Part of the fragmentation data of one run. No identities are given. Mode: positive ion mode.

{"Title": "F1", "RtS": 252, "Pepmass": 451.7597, "mz_values": [70.0597, 86.0907, 112.0825, 115.0816, 120.0773, 128.1038, 173.1266, 174.1300, 185.1010, 195.1114, 201.1176, 205.1148, 212.1395, 237.1340, 254.1603, 255.1635, 259.1558, 302.1726, 373.2355, 384.2003, 401.2262, 449.2415], "intensity_values": [0.094, 0.280, 0.060, 0.068, 0.099, 0.070, 1.000, 0.082, 0.163, 0.056, 0.062, 0.060, 0.063, 0.249, 0.378, 0.072, 0.078, 0.109, 0.152, 0.098, 0.121, 0.048]}

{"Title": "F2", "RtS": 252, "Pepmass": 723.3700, "mz_values": [72.0747, 86.0917, 104.0501, 136.0734, 145.0580, 155.0793, 185.0908, 185.1635, 186.1684, 202.0808, 205.0984, 213.1588, 233.0959, 242.1140, 243.1331, 267.1130, 285.1198, 341.1457, 368.1570, 386.1677, 459.2195, 629.3380], "intensity_values": [0.272, 0.633, 0.125, 0.393, 0.153, 0.145, 0.140, 1.000, 0.137, 0.205, 0.144, 0.301, 0.152, 0.139, 0.133, 0.119, 0.171, 0.116, 0.237, 0.294, 0.138, 0.156]}

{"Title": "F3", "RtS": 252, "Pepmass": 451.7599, "mz_values": [70.0594, 86.0919, 113.0664, 118.0826, 120.0779, 128.1043, 173.1267, 174.1321, 185.0997, 195.1114, 201.1228, 212.1376, 217.1333, 237.1330, 254.1607, 255.1658, 259.1530, 302.1725, 332.1708, 373.2349, 384.2038, 401.2288], "intensity_values": [0.156, 0.324, 0.097, 0.055, 0.081, 0.098, 1.000, 0.116, 0.235, 0.106, 0.100, 0.062, 0.058, 0.256, 0.490, 0.066, 0.067, 0.181, 0.065, 0.146, 0.101, 0.151]}

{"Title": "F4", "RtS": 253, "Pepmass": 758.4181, "mz_values": [70.0594, 72.0749, 86.0921, 129.0980, 136.0747, 155.0810, 173.0883, 187.1065, 188.1095, 201.0861, 215.1371, 270.1472, 288.1547, 314.2043, 357.1408, 372.1801, 375.1483, 383.2288, 488.2318, 529.2987, 571.2774, 628.3642], "intensity_values": [0.081, 0.040, 0.069, 0.057, 0.037, 0.045, 0.079, 1.000, 0.135, 0.091, 0.042, 0.042, 0.205, 0.037, 0.071, 0.040, 0.049, 0.035, 0.035, 0.041, 0.035, 0.043]}

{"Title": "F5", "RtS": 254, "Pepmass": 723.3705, "mz_values": [72.0754, 86.0917, 120.0772, 136.0733, 145.0589, 155.0795, 185.0908, 185.1634, 186.1639, 187.1060, 201.1216, 202.0822, 205.1004, 213.1599, 233.0920, 245.0774, 267.1143, 268.1659, 285.1181, 368.1563, 386.1690, 517.2066], "intensity_values": [0.397, 0.742, 0.339, 0.331, 0.195, 0.210, 0.157, 1.000, 0.160, 0.284, 0.157, 0.199, 0.161, 0.376, 0.189, 0.227, 0.188, 0.157, 0.311, 0.388, 0.326, 0.165]}

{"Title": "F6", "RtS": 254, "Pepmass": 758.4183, "mz_values": [70.0598, 84.0764, 86.0924, 116.0683, 120.0756, 129.0994, 136.0714, 159.1138, 171.1129, 173.0887, 187.1065, 187.1404, 188.1067, 197.1250, 201.0851, 215.1372, 226.1203, 288.1577, 442.2314, 529.2993, 554.2653, 628.3773], "intensity_values": [0.132, 0.071, 0.118, 0.057, 0.111, 0.065, 0.065, 0.050, 0.078, 0.071, 1.000, 0.055, 0.096, 0.060, 0.121, 0.073, 0.061, 0.127, 0.052, 0.118, 0.050, 0.054]}

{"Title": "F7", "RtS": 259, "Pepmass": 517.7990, "mz_values": [72.0758, 84.0394, 84.0759, 86.0914, 90.0505, 102.0508, 120.0777, 121.0797, 129.0991, 130.1023, 157.1322, 173.1265, 174.1270, 177.0956, 186.1268, 201.0858, 201.1228, 228.1692, 242.1486, 249.1229, 370.2473, 499.3282], "intensity_values": [0.086, 0.316, 0.343, 0.382, 0.133, 0.385, 1.000, 0.111, 0.572, 0.087, 0.096, 0.681, 0.087, 0.076, 0.092, 0.413, 0.319, 0.123, 0.117, 0.089, 0.141, 0.118]}

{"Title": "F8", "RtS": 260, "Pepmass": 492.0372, "mz_values": [70.0595, 72.0736, 84.0755, 86.0920, 102.0512, 110.0687, 120.0786, 129.0989, 136.0731, 141.0968, 154.0514, 169.0960, 182.1218, 189.0882, 200.1391, 201.1218, 215.1348, 216.1387, 240.1358, 253.1655, 416.2142, 427.2834], "intensity_values": [0.169, 0.125, 0.214, 0.396, 0.067, 0.067, 0.148, 1.000, 0.104, 0.087, 0.073, 0.198, 0.065, 0.189, 0.099, 0.120, 0.201, 0.070, 0.076, 0.088, 0.151, 0.096]}

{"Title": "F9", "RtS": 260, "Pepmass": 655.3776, "mz_values": [70.0602, 84.0763, 86.0912, 102.0514, 120.0768, 129.0997, 130.1026, 136.0734, 189.0867, 197.1256, 200.1366, 215.1375, 226.1556, 229.1166, 229.1540, 237.1230, 240.1358, 299.1717, 328.2308, 416.2155, 454.7651, 473.2510], "intensity_values": [0.275, 0.075, 0.280, 0.094, 0.141, 0.864, 0.089, 0.130, 0.133, 0.103, 0.170, 1.000, 0.087, 0.125, 0.120, 0.252, 0.081, 0.076, 0.074, 0.265, 0.089, 0.095]}

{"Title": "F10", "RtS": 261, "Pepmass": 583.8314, "mz_values": [84.0393, 84.0762, 86.0912, 101.0667, 102.0513, 129.1000, 183.0735, 184.1076, 186.1220, 200.1035, 209.0946, 212.1027, 214.1161, 226.1199, 233.1482, 280.1652, 297.1585, 299.1761, 325.1865, 385.2212, 386.1776, 515.2242], "intensity_values": [0.162, 0.308, 0.559, 0.180, 0.137, 1.000, 0.155, 0.122, 0.352, 0.212, 0.108, 0.463, 0.109, 0.364, 0.150, 0.112, 0.111, 0.122, 0.257, 0.118, 0.290, 0.224]}

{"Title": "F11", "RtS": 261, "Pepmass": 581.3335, "mz_values": [72.0757, 84.0752, 86.0915, 102.0503, 120.0784, 129.0989, 183.0755, 184.1073, 186.1246, 187.1424, 200.1005, 201.1215, 212.1034, 226.1224, 233.1496, 297.1201, 299.2070, 325.1516, 325.1865, 386.1784, 398.2774, 515.2162], "intensity_values": [0.146, 0.378, 0.634, 0.218, 0.236, 1.000, 0.151, 0.126, 0.340, 0.115, 0.157, 0.148, 0.403, 0.306, 0.172, 0.123, 0.149, 0.123, 0.185, 0.383, 0.128, 0.242]}

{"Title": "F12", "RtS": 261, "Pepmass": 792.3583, "mz_values": [70.0597, 72.0757, 86.0922, 120.0775, 187.1047, 216.0981, 228.1358, 229.1543, 230.1569, 231.1572, 244.0921, 245.0758, 340.1498, 359.1226, 409.1764, 454.1942, 460.1718, 583.2356, 584.2205, 681.2421, 698.2592, 699.2685], "intensity_values": [0.149, 0.063, 0.125, 0.082, 0.057, 0.113, 0.089, 1.000, 0.094, 0.062, 0.083, 0.079, 0.132, 0.148, 0.123, 0.121, 0.088, 0.164, 0.059, 0.066, 0.153, 0.060]}

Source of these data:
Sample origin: Homo sapiens
Instrument: maXis
Preparation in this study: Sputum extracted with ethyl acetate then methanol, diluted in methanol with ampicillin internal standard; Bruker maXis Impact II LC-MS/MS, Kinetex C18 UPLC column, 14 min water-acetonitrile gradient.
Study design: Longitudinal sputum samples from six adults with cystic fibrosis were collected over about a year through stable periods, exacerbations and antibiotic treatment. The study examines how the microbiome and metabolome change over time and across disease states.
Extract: ethyl acetate and methanol
Material: sputum
Method: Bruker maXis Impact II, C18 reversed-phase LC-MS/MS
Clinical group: cystic fibrosis
Dataset: Longitudinal CF Sputum Samples
